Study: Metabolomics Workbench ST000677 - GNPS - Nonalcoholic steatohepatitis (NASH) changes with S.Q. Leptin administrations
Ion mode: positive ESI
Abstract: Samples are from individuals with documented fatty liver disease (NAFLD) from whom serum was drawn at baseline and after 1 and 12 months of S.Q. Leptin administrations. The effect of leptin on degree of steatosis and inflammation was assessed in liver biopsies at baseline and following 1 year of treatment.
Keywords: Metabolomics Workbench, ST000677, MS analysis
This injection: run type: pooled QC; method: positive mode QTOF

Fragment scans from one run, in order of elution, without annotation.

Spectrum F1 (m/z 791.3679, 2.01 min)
{301.138, 4}
{457.154, 100}
{510.351, 2}
{513.217, 91}
{532.344, 7}
{532.372, 3}
{731.252, 2}
{791.374, 66}

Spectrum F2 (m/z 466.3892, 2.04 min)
{187.148, 3}
{207.177, 3}
{279.231, 14}
{301.220, 3}
{305.249, 4}
{317.252, 3}
{319.253, 2}
{347.267, 4}
{385.346, 5}
{389.346, 11}
{395.326, 6}
{403.358, 100}
{405.364, 2}
{413.343, 56}
{415.047, 3}
{431.355, 63}
{449.365, 51}
{466.391, 46}

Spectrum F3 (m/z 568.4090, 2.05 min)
{184.073, 10}
{492.346, 6}
{510.358, 100}
{568.410, 17}

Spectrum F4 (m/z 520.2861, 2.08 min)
{171.118, 2}
{184.071, 8}
{257.057, 3}
{283.108, 3}
{313.119, 18}
{369.179, 2}
{447.195, 33}
{502.329, 4}
{503.255, 100}
{520.284, 14}

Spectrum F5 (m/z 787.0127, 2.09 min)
{184.074, 8}
{473.258, 6}
{473.276, 14}
{474.263, 6}
{510.352, 19}
{511.354, 8}
{521.358, 4}
{532.339, 100}
{533.337, 11}
{727.354, 3}
{787.014, 35}

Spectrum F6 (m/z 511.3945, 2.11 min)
{86.096, 4}
{104.107, 22}
{105.110, 6}
{124.999, 5}
{166.062, 2}
{184.073, 100}
{185.076, 29}
{258.110, 2}
{328.292, 5}
{434.276, 3}
{455.138, 18}
{493.350, 59}
{509.734, 4}

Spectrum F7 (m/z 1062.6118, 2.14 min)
{473.266, 5}
{532.338, 100}
{553.257, 2}
{554.260, 4}
{1062.610, 49}

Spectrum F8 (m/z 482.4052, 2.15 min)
{89.061, 9}
{133.086, 15}
{177.112, 9}
{195.124, 2}
{221.138, 1}
{239.148, 2}
{283.050, 2}
{283.176, 67}
{373.098, 1}
{465.128, 2}
{465.381, 29}
{482.406, 100}

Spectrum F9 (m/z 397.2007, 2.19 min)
{117.072, 2}
{119.085, 53}
{129.057, 2}
{133.065, 4}
{135.084, 4}
{199.114, 2}
{207.096, 3}
{217.125, 2}
{263.125, 17}
{288.248, 2}
{295.195, 16}
{296.199, 48}
{337.222, 3}
{356.212, 6}
{356.246, 2}
{380.301, 2}
{380.327, 2}
{397.203, 100}

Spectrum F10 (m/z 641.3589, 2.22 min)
{111.091, 48}
{153.140, 2}
{559.475, 3}
{560.486, 4}
{581.342, 12}
{581.408, 2}
{581.441, 3}
{583.237, 5}
{583.267, 4}
{605.231, 4}
{605.348, 3}
{605.443, 2}
{606.453, 3}
{606.494, 3}
{623.386, 2}
{623.460, 3}
{624.442, 2}
{641.361, 100}

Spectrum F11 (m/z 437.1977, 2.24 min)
{261.043, 1}
{295.195, 26}
{303.130, 2}
{313.203, 2}
{336.218, 3}
{355.218, 4}
{355.260, 1}
{377.129, 6}
{377.198, 40}
{396.257, 1}
{419.351, 2}
{437.192, 100}

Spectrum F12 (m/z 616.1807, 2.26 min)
{86.073, 2}
{320.235, 1}
{335.214, 4}
{336.227, 2}
{337.234, 7}
{338.228, 2}
{338.243, 3}
{340.255, 1}
{556.274, 2}
{556.325, 2}
{557.160, 10}
{599.305, 2}
{599.461, 1}
{614.477, 2}
{616.178, 100}

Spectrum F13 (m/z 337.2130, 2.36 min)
{59.062, 100}
{279.091, 5}
{296.201, 3}
{337.217, 64}

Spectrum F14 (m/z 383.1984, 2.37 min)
{81.069, 2}
{83.049, 5}
{119.087, 7}
{147.115, 2}
{195.038, 1}
{211.057, 1}
{281.249, 2}
{283.149, 1}
{301.143, 58}
{301.212, 8}
{323.179, 2}
{327.133, 3}
{339.001, 3}
{351.300, 2}
{365.331, 2}
{383.202, 100}

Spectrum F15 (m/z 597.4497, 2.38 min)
{59.063, 1}
{279.231, 1}
{393.367, 2}
{403.361, 1}
{407.386, 1}
{419.353, 1}
{437.361, 2}
{510.361, 2}
{524.376, 1}
{543.475, 2}
{544.455, 1}
{544.480, 1}
{561.488, 11}
{562.486, 4}
{579.430, 1}
{579.493, 18}
{580.510, 1}
{597.452, 100}

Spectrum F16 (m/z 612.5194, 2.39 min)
{185.115, 3}
{263.237, 2}
{277.217, 2}
{279.231, 13}
{297.243, 5}
{315.254, 5}
{375.365, 5}
{391.356, 17}
{403.360, 3}
{405.371, 13}
{421.367, 3}
{435.347, 20}
{525.378, 3}
{541.466, 5}
{559.475, 51}
{577.485, 100}
{595.496, 70}
{612.520, 31}

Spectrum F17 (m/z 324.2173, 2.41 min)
{149.023, 69}
{191.192, 5}
{195.119, 2}
{205.083, 16}
{279.081, 1}
{279.097, 2}
{279.119, 1}
{279.162, 49}
{289.162, 4}
{289.251, 3}
{306.242, 10}
{307.070, 3}
{324.219, 100}

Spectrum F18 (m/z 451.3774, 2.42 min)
{173.076, 8}
{301.141, 6}
{331.240, 11}
{378.072, 6}
{379.250, 6}
{387.349, 10}
{391.291, 22}
{391.364, 26}
{392.279, 7}
{405.371, 38}
{415.362, 98}
{421.237, 12}
{421.282, 14}
{422.789, 6}
{433.323, 11}
{433.371, 100}
{433.412, 5}
{434.162, 17}

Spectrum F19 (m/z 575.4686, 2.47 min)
{149.023, 7}
{150.025, 3}
{205.085, 6}
{206.092, 3}
{279.159, 12}
{279.225, 4}
{280.162, 12}
{295.230, 3}
{389.346, 4}
{403.352, 3}
{461.370, 7}
{475.368, 4}
{521.442, 3}
{539.440, 4}
{546.343, 3}
{546.367, 2}
{557.461, 34}
{575.467, 100}

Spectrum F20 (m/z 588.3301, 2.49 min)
{152.005, 2}
{219.170, 2}
{241.156, 2}
{245.224, 2}
{263.227, 2}
{281.249, 10}
{299.264, 5}
{306.247, 5}
{317.267, 4}
{370.176, 5}
{529.258, 3}
{530.391, 3}
{546.371, 3}
{553.456, 5}
{568.332, 2}
{570.405, 2}
{571.497, 11}
{588.335, 100}

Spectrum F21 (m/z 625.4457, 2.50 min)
{59.063, 1}
{104.105, 1}
{184.075, 2}
{343.197, 1}
{343.217, 1}
{506.358, 1}
{524.377, 11}
{525.360, 1}
{525.377, 2}
{563.308, 1}
{590.499, 1}
{608.457, 1}
{623.445, 1}
{623.478, 1}
{625.447, 100}

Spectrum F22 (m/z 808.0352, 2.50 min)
{487.279, 18}
{546.353, 100}
{547.352, 4}
{808.041, 36}

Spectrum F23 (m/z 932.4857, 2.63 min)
{581.244, 10}
{637.309, 100}
{654.335, 56}
{932.490, 17}

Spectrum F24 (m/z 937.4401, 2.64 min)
{301.141, 35}
{659.290, 89}
{937.444, 100}

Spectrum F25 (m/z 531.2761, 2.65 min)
{119.085, 60}
{133.064, 13}
{135.079, 1}
{235.149, 4}
{237.163, 2}
{243.101, 2}
{261.112, 2}
{263.128, 11}
{279.124, 1}
{307.116, 7}
{397.202, 14}
{411.182, 10}
{531.275, 100}

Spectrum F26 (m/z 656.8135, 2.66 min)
{338.028, 2}
{525.180, 4}
{526.183, 3}
{527.185, 7}
{581.243, 18}
{582.247, 9}
{583.250, 36}
{637.305, 58}
{638.313, 5}
{639.313, 100}
{640.316, 12}
{654.334, 10}
{656.809, 21}

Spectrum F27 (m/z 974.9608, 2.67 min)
{581.240, 12}
{637.306, 100}
{638.306, 10}
{639.317, 5}
{640.320, 4}
{654.331, 25}
{655.335, 3}
{659.288, 72}
{660.285, 3}
{966.447, 4}
{974.963, 99}

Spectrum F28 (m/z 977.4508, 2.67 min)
{659.287, 75}
{660.293, 6}
{977.441, 100}

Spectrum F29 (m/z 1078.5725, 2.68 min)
{119.084, 3}
{307.116, 2}
{397.200, 5}
{411.176, 2}
{531.274, 100}
{548.298, 12}
{1078.571, 66}

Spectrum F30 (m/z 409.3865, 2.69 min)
{89.060, 17}
{90.067, 4}
{107.070, 2}
{133.085, 16}
{134.088, 5}
{149.022, 4}
{151.100, 6}
{152.106, 2}
{177.107, 3}
{178.115, 4}
{195.122, 77}
{196.126, 42}
{327.183, 2}
{368.262, 2}
{391.348, 7}
{392.296, 4}
{392.347, 100}

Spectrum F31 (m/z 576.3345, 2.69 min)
{119.085, 24}
{133.065, 6}
{263.128, 12}
{307.115, 4}
{397.205, 13}
{404.356, 4}
{411.184, 6}
{462.368, 2}
{531.277, 100}
{540.442, 3}
{558.463, 11}
{576.334, 75}

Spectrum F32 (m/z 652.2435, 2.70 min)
{184.077, 4}
{579.215, 7}
{635.293, 100}
{635.383, 10}
{637.308, 6}

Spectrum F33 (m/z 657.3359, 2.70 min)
{527.188, 3}
{528.193, 4}
{581.246, 6}
{582.250, 5}
{583.250, 10}
{584.253, 27}
{637.307, 17}
{638.311, 15}
{639.313, 7}
{640.317, 100}
{654.338, 3}
{655.337, 2}
{657.336, 37}

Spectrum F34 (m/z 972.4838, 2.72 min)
{581.242, 12}
{637.309, 100}
{638.312, 6}
{654.335, 37}
{972.488, 41}

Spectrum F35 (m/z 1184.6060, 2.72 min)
{119.085, 2}
{397.203, 5}
{411.183, 2}
{531.277, 100}
{548.300, 11}
{637.305, 15}
{654.335, 7}
{1184.607, 74}

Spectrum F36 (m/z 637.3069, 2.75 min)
{337.024, 4}
{393.089, 3}
{469.121, 2}
{525.183, 13}
{581.246, 45}
{637.309, 100}

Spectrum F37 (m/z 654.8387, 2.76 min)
{337.026, 4}
{393.089, 4}
{469.123, 2}
{525.181, 12}
{581.244, 45}
{582.246, 9}
{637.308, 100}
{638.311, 41}

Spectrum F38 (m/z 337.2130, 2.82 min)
{59.062, 100}
{216.954, 3}
{279.100, 3}
{337.213, 64}

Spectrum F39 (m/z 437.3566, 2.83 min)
{217.055, 2}
{235.063, 1}
{261.045, 3}
{279.048, 1}
{295.221, 1}
{377.128, 13}
{377.191, 1}
{395.132, 1}
{419.350, 3}
{419.394, 1}
{420.259, 4}
{437.360, 100}

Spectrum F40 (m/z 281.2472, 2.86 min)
{121.028, 4}
{122.029, 3}
{123.037, 2}
{149.023, 54}
{150.026, 86}
{151.028, 100}
{205.084, 4}
{206.088, 8}
{207.093, 19}
{245.228, 3}
{263.240, 4}
{281.246, 14}

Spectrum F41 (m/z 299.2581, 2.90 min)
{69.073, 8}
{96.950, 12}
{130.938, 34}
{133.105, 6}
{141.129, 11}
{165.128, 6}
{179.142, 8}
{179.174, 8}
{187.001, 47}
{235.248, 12}
{243.062, 17}
{245.227, 19}
{253.249, 12}
{263.242, 35}
{281.060, 7}
{281.247, 100}
{282.247, 8}
{282.285, 17}

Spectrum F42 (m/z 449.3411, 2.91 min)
{59.062, 100}
{171.148, 4}
{301.135, 8}
{337.236, 9}
{413.347, 7}
{414.334, 7}
{431.344, 29}
{431.381, 22}

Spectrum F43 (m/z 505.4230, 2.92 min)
{59.061, 1}
{119.083, 2}
{121.100, 2}
{173.131, 1}
{243.019, 1}
{251.203, 1}
{421.324, 1}
{451.391, 2}
{461.343, 1}
{469.402, 4}
{469.429, 1}
{487.414, 9}
{488.174, 1}
{488.254, 1}
{488.304, 13}
{492.337, 3}
{505.422, 100}

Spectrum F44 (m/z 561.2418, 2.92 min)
{104.104, 1}
{405.366, 1}
{477.402, 1}
{501.300, 1}
{502.291, 3}
{525.474, 1}
{543.472, 2}
{543.502, 2}
{559.601, 1}
{561.238, 100}

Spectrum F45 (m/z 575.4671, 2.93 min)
{149.022, 8}
{150.025, 2}
{205.087, 5}
{206.088, 4}
{279.157, 12}
{280.164, 9}
{415.331, 3}
{433.152, 5}
{433.329, 4}
{443.373, 2}
{447.346, 3}
{461.362, 2}
{515.214, 3}
{521.433, 5}
{539.432, 2}
{539.449, 6}
{557.457, 26}
{575.459, 100}

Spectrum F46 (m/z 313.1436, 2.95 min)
{59.065, 4}
{91.054, 70}
{121.027, 2}
{149.022, 100}
{205.087, 36}
{212.129, 3}
{229.160, 2}
{239.074, 9}
{263.238, 9}
{295.237, 2}
{296.157, 2}
{296.191, 3}
{313.146, 51}

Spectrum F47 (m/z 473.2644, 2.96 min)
{59.062, 16}
{88.114, 1}
{413.212, 1}
{413.259, 5}
{415.287, 4}
{420.384, 3}
{420.413, 1}
{438.403, 3}
{471.739, 1}
{473.265, 100}

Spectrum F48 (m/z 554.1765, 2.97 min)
{73.047, 2}
{207.032, 8}
{223.064, 24}
{266.999, 16}
{281.051, 24}
{297.083, 5}
{341.023, 3}
{355.072, 63}
{371.103, 100}
{429.090, 2}
{445.121, 3}
{519.144, 7}
{537.153, 11}
{554.176, 20}

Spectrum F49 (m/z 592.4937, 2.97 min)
{265.218, 3}
{279.231, 9}
{291.230, 2}
{387.361, 6}
{389.343, 4}
{403.359, 13}
{417.368, 3}
{433.163, 3}
{441.381, 2}
{459.384, 2}
{461.367, 5}
{463.357, 3}
{475.373, 5}
{521.435, 8}
{539.449, 16}
{557.457, 94}
{575.472, 100}
{592.486, 52}

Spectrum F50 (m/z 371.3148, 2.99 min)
{59.062, 19}
{73.049, 16}
{88.110, 6}
{129.056, 11}
{166.951, 6}
{214.153, 3}
{250.969, 17}
{265.028, 4}
{267.002, 69}
{268.986, 17}
{281.054, 11}
{336.273, 5}
{339.048, 9}
{353.320, 4}
{354.327, 3}
{354.343, 5}
{355.070, 100}
{371.312, 17}

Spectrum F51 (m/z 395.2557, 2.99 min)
{81.070, 1}
{117.098, 5}
{279.223, 3}
{321.202, 15}
{334.882, 3}
{335.225, 9}
{335.268, 1}
{377.126, 9}
{377.349, 5}
{378.334, 4}
{395.258, 100}

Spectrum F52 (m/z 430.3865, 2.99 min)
{102.129, 2}
{311.294, 60}
{311.321, 4}
{342.031, 2}
{363.319, 3}
{367.369, 6}
{381.325, 6}
{395.336, 3}
{413.190, 3}
{413.245, 3}
{430.390, 100}

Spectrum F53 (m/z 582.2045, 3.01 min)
{59.066, 1}
{223.069, 2}
{296.113, 1}
{297.094, 1}
{302.148, 1}
{302.169, 1}
{355.071, 4}
{371.099, 12}
{462.359, 1}
{503.124, 1}
{519.143, 1}
{524.365, 4}
{547.457, 1}
{547.483, 1}
{565.451, 1}
{565.480, 1}
{580.373, 1}
{582.213, 100}

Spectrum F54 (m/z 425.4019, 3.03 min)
{59.064, 9}
{69.074, 7}
{97.103, 7}
{111.111, 6}
{139.144, 7}
{147.119, 5}
{157.119, 7}
{161.128, 6}
{165.165, 8}
{191.182, 8}
{263.242, 7}
{267.244, 7}
{367.256, 8}
{389.379, 26}
{390.257, 12}
{390.332, 6}
{407.382, 100}
{408.348, 6}

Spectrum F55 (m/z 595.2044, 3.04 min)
{59.062, 22}
{279.238, 4}
{281.247, 3}
{315.250, 5}
{317.116, 16}
{391.343, 10}
{405.370, 8}
{419.394, 4}
{435.366, 5}
{463.359, 3}
{524.452, 9}
{542.472, 10}
{559.461, 17}
{559.483, 13}
{560.475, 49}
{577.477, 27}
{578.485, 36}
{595.205, 100}

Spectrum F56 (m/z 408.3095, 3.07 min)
{81.019, 9}
{149.022, 100}
{164.110, 6}
{167.034, 17}
{195.127, 4}
{206.148, 4}
{221.173, 40}
{222.189, 4}
{250.178, 41}
{266.163, 4}
{266.177, 9}
{279.168, 10}
{362.309, 14}
{391.287, 51}
{391.335, 9}
{391.353, 9}
{406.265, 6}
{408.312, 81}

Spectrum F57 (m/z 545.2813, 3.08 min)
{165.030, 3}
{183.040, 12}
{229.004, 29}
{379.110, 11}
{435.170, 100}
{545.283, 44}

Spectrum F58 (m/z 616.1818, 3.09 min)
{281.251, 5}
{282.253, 4}
{283.252, 1}
{299.257, 1}
{317.264, 3}
{318.267, 5}
{319.278, 2}
{557.155, 4}
{557.170, 2}
{563.494, 2}
{563.521, 2}
{580.498, 3}
{581.511, 2}
{598.481, 2}
{599.344, 1}
{599.509, 1}
{599.531, 3}
{616.179, 100}

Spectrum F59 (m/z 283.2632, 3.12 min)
{57.074, 11}
{69.072, 11}
{81.071, 11}
{95.084, 11}
{97.103, 11}
{102.968, 12}
{114.960, 49}
{121.103, 16}
{149.132, 10}
{151.028, 15}
{153.033, 14}
{157.126, 27}
{171.021, 32}
{227.202, 17}
{242.000, 10}
{247.245, 45}
{265.255, 76}
{283.260, 100}

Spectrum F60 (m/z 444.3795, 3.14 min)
{59.061, 25}
{185.120, 24}
{309.212, 33}
{310.215, 62}
{323.224, 39}
{324.232, 100}
{342.235, 10}
{345.352, 11}
{363.301, 15}
{363.365, 15}
{367.320, 8}
{381.373, 31}
{384.251, 35}
{391.356, 10}
{409.268, 7}
{409.365, 53}
{427.351, 13}
{427.389, 32}

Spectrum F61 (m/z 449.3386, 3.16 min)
{59.062, 25}
{104.992, 9}
{117.009, 2}
{243.017, 4}
{307.254, 3}
{315.227, 5}
{367.283, 100}
{389.261, 30}
{414.352, 3}
{417.160, 2}
{431.356, 3}

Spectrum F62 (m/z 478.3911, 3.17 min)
{59.064, 3}
{88.112, 35}
{167.992, 5}
{297.120, 6}
{328.291, 3}
{371.103, 2}
{432.363, 4}
{442.388, 8}
{443.272, 4}
{443.367, 9}
{460.230, 2}
{460.399, 8}
{461.188, 3}
{461.281, 10}
{461.331, 3}
{461.365, 5}
{461.398, 3}
{478.394, 100}

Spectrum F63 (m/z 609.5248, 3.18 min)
{59.061, 15}
{293.221, 7}
{301.140, 21}
{302.143, 28}
{303.137, 11}
{323.223, 8}
{324.235, 24}
{325.239, 9}
{330.230, 9}
{330.244, 9}
{331.252, 10}
{433.388, 44}
{449.296, 12}
{556.485, 20}
{573.475, 8}
{574.491, 100}
{591.361, 9}
{592.487, 67}

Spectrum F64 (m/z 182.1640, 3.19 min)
{58.070, 2}
{71.958, 9}
{84.082, 14}
{84.094, 4}
{98.976, 12}
{99.091, 25}
{101.102, 4}
{101.111, 13}
{123.060, 15}
{123.093, 20}
{124.088, 3}
{141.007, 4}
{141.144, 4}
{164.131, 4}
{165.140, 6}
{182.164, 100}

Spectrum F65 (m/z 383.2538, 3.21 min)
{301.138, 8}
{323.226, 93}
{341.230, 2}
{341.245, 2}
{383.257, 100}

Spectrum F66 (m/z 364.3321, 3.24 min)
{85.102, 3}
{95.085, 3}
{237.252, 2}
{253.250, 2}
{254.253, 6}
{255.260, 13}
{272.265, 3}
{273.273, 3}
{323.225, 41}
{327.292, 7}
{328.295, 9}
{329.294, 100}
{346.302, 3}
{347.307, 60}
{364.336, 21}

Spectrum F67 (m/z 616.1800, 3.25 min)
{281.250, 3}
{282.254, 4}
{283.259, 1}
{300.260, 1}
{317.283, 1}
{318.266, 2}
{496.174, 1}
{498.175, 2}
{498.286, 1}
{556.201, 1}
{557.150, 2}
{557.171, 6}
{581.479, 1}
{598.505, 1}
{598.533, 1}
{599.375, 1}
{599.522, 3}
{616.180, 100}

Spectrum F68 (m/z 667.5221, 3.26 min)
{309.211, 17}
{323.225, 11}
{327.218, 1}
{341.238, 1}
{383.247, 4}
{607.405, 1}
{607.499, 11}
{649.498, 1}
{665.370, 1}
{665.419, 1}
{667.519, 100}

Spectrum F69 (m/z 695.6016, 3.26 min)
{350.303, 4}
{351.308, 100}
{580.538, 10}
{635.460, 9}
{695.606, 45}

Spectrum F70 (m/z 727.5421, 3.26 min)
{309.210, 10}
{323.224, 5}
{383.248, 5}
{443.268, 18}
{607.502, 9}
{667.521, 100}
{727.534, 13}

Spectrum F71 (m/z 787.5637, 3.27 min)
{184.071, 4}
{309.211, 8}
{383.245, 3}
{383.258, 1}
{401.253, 2}
{443.269, 35}
{443.310, 2}
{443.347, 9}
{503.184, 3}
{635.508, 2}
{653.489, 4}
{653.512, 2}
{667.503, 3}
{667.524, 3}
{727.455, 1}
{727.479, 2}
{727.540, 19}
{787.569, 100}

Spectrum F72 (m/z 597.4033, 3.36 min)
{219.173, 100}
{281.246, 5}
{301.214, 4}
{317.268, 4}
{319.225, 10}
{526.468, 3}
{544.481, 7}
{561.492, 5}
{562.491, 33}
{579.496, 10}
{580.375, 7}
{580.501, 15}

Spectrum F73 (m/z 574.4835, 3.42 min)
{104.105, 3}
{149.022, 43}
{205.085, 34}
{265.217, 3}
{277.218, 18}
{279.158, 100}
{279.232, 16}
{295.233, 2}
{296.183, 4}
{369.341, 2}
{487.376, 3}
{515.313, 30}
{521.427, 5}
{539.445, 8}
{539.475, 3}
{556.451, 4}
{557.459, 72}

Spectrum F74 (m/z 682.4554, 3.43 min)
{59.062, 7}
{119.084, 1}
{133.063, 1}
{237.161, 2}
{353.179, 2}
{411.165, 1}
{525.211, 2}
{531.275, 5}
{545.259, 2}
{581.279, 9}
{637.343, 58}
{665.342, 10}
{680.270, 1}
{682.451, 100}
